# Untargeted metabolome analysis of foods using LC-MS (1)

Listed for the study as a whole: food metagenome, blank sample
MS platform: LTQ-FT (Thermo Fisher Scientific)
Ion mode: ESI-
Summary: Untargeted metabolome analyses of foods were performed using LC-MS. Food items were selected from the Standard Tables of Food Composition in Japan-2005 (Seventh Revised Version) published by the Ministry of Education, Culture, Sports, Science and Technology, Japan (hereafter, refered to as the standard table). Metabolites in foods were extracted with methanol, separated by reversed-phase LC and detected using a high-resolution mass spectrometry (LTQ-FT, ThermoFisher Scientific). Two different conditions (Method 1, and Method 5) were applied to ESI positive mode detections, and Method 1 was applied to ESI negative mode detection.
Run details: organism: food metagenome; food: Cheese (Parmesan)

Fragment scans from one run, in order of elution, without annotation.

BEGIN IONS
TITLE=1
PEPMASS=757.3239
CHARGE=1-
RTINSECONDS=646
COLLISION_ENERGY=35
689.374 100
589.367 32
END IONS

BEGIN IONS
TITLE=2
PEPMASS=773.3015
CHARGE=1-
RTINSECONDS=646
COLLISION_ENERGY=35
459.284 100
705.503 82
605.255 16
664.128 6
611.005 5
662.267 5
755.091 5
END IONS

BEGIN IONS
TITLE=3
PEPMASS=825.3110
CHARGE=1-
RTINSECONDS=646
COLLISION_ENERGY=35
757.212 100
689.415 51
589.390 30
657.063 13
489.243 7
543.133 5
375.232 5
END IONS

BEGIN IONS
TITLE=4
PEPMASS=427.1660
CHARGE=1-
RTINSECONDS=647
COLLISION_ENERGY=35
359.232 100
259.070 12
END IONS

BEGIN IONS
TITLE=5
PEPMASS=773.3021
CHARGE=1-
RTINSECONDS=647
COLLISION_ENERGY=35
705.444 100
459.357 70
605.402 51
627.201 15
699.135 9
END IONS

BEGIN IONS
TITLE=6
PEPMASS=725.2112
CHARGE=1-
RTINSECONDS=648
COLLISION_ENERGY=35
656.768 100
489.179 60
655.913 56
511.229 46
589.368 46
557.109 42
315.161 33
471.128 27
393.914 25
678.834 24
509.021 23
707.397 22
507.522 22
678.183 22
443.081 21
579.508 20
657.487 20
686.100 17
715.894 17
510.283 16
538.342 12
539.535 9
625.676 9
627.117 8
578.527 8
495.202 7
706.115 5
END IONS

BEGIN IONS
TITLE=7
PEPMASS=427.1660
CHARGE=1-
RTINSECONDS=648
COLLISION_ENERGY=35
359.247 100
259.161 11
END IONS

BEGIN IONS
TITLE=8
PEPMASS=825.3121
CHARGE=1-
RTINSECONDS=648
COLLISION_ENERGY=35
757.205 100
589.298 49
689.374 48
657.254 16
375.339 8
489.298 5
543.321 5
END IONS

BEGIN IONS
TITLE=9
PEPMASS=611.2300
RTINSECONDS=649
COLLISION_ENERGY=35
543.220 100
375.232 25
443.171 22
475.383 13
END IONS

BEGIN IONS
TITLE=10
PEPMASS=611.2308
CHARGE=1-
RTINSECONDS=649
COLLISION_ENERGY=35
543.181 100
375.325 27
443.095 22
475.412 14
END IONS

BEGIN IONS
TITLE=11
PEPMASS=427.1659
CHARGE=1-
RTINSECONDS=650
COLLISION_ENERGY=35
359.221 100
259.096 10
END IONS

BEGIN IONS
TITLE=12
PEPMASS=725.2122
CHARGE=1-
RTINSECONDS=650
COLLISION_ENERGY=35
657.267 100
589.298 52
489.187 36
656.647 26
578.363 11
678.386 9
275.150 8
509.134 7
511.044 6
409.238 5
557.252 5
END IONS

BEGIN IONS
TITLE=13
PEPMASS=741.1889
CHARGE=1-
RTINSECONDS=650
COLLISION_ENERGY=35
673.226 100
605.336 50
505.136 25
573.161 18
672.577 8
END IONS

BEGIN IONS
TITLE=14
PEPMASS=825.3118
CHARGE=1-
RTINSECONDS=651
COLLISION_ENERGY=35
757.212 100
589.228 54
689.474 41
657.214 11
375.189 11
543.295 5
489.453 5
443.025 5
END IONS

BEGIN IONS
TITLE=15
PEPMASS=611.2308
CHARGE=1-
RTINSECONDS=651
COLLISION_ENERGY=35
543.159 100
375.250 26
443.198 22
475.386 16
END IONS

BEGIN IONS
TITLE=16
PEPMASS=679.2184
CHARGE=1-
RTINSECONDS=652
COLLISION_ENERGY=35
611.072 100
543.211 78
443.086 46
375.236 30
510.975 17
475.380 6
275.080 4
END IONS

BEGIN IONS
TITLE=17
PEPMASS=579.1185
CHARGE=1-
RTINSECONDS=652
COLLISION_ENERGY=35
511.004 100
443.080 94
343.089 29
275.189 18
375.335 10
411.003 8
END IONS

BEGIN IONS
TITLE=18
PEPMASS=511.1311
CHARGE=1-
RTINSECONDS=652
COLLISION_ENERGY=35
443.092 100
375.296 19
275.156 13
343.083 11
END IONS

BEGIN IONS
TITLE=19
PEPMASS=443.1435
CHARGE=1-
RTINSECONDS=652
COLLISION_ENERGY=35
375.248 100
275.154 14
END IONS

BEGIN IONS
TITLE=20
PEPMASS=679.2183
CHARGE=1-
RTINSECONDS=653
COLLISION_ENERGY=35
611.100 100
543.203 73
443.093 55
375.323 31
511.095 15
275.154 7
475.355 4
END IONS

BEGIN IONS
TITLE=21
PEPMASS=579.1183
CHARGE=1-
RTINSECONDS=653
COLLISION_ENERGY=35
511.068 100
443.157 95
343.033 29
275.097 22
375.307 10
410.968 8
END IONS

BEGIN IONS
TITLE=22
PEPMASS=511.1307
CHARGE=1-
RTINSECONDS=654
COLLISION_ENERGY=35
443.089 100
375.255 21
275.155 12
343.011 10
END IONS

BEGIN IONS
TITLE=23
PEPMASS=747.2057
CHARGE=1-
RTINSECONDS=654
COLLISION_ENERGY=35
679.107 100
611.107 63
511.035 35
443.078 19
578.991 14
543.162 11
375.366 8
END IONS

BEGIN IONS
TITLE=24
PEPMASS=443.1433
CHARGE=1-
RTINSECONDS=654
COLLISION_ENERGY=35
375.243 100
275.054 16
END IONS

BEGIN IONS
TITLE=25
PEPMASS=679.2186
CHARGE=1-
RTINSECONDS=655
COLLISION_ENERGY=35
611.159 100
543.165 74
443.077 54
375.242 30
511.047 16
275.039 5
END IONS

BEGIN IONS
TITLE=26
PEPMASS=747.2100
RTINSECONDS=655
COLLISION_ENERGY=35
678.988 100
611.187 72
511.109 33
578.991 26
443.106 23
543.241 13
375.270 12
END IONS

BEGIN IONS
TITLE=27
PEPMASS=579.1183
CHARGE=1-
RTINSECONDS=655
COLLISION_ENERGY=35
510.976 100
443.153 83
343.118 26
275.132 19
375.321 7
532.263 6
410.793 6
END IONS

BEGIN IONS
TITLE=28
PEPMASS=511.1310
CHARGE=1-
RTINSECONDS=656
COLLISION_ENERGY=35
443.086 100
375.220 20
275.114 11
343.001 10
END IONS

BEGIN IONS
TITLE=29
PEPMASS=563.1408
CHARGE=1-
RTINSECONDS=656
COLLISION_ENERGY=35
427.149 100
495.044 85
327.064 26
259.037 16
359.330 10
394.682 6
END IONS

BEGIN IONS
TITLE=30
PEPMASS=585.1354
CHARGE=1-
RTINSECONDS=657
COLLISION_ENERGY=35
516.939 100
448.992 80
348.923 41
213.032 17
416.912 12
446.953 5
281.028 5
313.225 4
END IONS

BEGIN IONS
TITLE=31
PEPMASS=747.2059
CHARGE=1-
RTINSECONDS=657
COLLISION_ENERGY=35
679.088 100
611.079 73
511.010 37
442.989 12
579.105 9
275.079 8
375.296 8
543.534 7
END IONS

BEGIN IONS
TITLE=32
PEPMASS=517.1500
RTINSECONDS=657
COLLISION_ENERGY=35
449.067 100
381.152 34
213.119 24
348.941 23
281.024 15
313.344 10
378.990 7
END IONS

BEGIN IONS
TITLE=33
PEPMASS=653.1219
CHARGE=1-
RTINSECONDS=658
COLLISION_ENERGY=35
517.117 100
322.284 82
585.110 76
416.857 28
449.049 25
323.191 16
349.114 15
338.386 14
281.046 13
578.408 12
507.607 11
516.461 7
339.097 5
END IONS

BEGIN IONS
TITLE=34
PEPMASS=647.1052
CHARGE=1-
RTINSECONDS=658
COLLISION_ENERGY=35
511.117 100
579.021 83
479.113 35
411.062 19
END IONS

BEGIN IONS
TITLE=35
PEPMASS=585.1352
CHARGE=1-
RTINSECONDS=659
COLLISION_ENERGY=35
516.956 100
449.124 77
348.979 44
213.154 22
416.936 14
446.917 8
281.035 6
348.344 5
381.099 4
END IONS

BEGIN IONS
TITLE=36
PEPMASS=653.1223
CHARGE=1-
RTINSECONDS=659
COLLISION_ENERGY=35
322.313 100
416.806 55
585.255 48
323.286 45
506.210 41
313.075 40
516.901 39
338.344 33
449.032 17
483.474 17
213.153 16
607.452 16
514.835 14
578.491 13
484.193 12
484.948 11
583.984 10
534.116 10
314.864 9
543.307 7
507.010 7
END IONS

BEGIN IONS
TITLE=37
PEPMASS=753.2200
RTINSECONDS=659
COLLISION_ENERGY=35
617.091 100
517.019 84
685.058 81
449.115 26
584.941 14
615.051 13
549.112 10
417.025 10
381.195 8
313.288 8
616.478 7
349.003 7
684.337 6
281.101 4
END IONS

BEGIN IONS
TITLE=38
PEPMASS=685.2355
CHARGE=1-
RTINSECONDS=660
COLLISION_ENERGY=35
616.976 100
547.085 98
549.126 65
449.065 61
517.313 55
381.124 18
349.191 10
641.119 9
244.995 9
213.060 6
594.606 5
546.415 5
END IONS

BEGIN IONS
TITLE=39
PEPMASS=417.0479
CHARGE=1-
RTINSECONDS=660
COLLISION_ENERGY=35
348.962 100
281.055 21
213.088 9
249.007 9
END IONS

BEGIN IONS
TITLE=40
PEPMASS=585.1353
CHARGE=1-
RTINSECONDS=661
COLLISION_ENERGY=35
517.005 100
449.042 71
348.968 52
213.128 19
416.901 12
447.015 11
280.961 4
END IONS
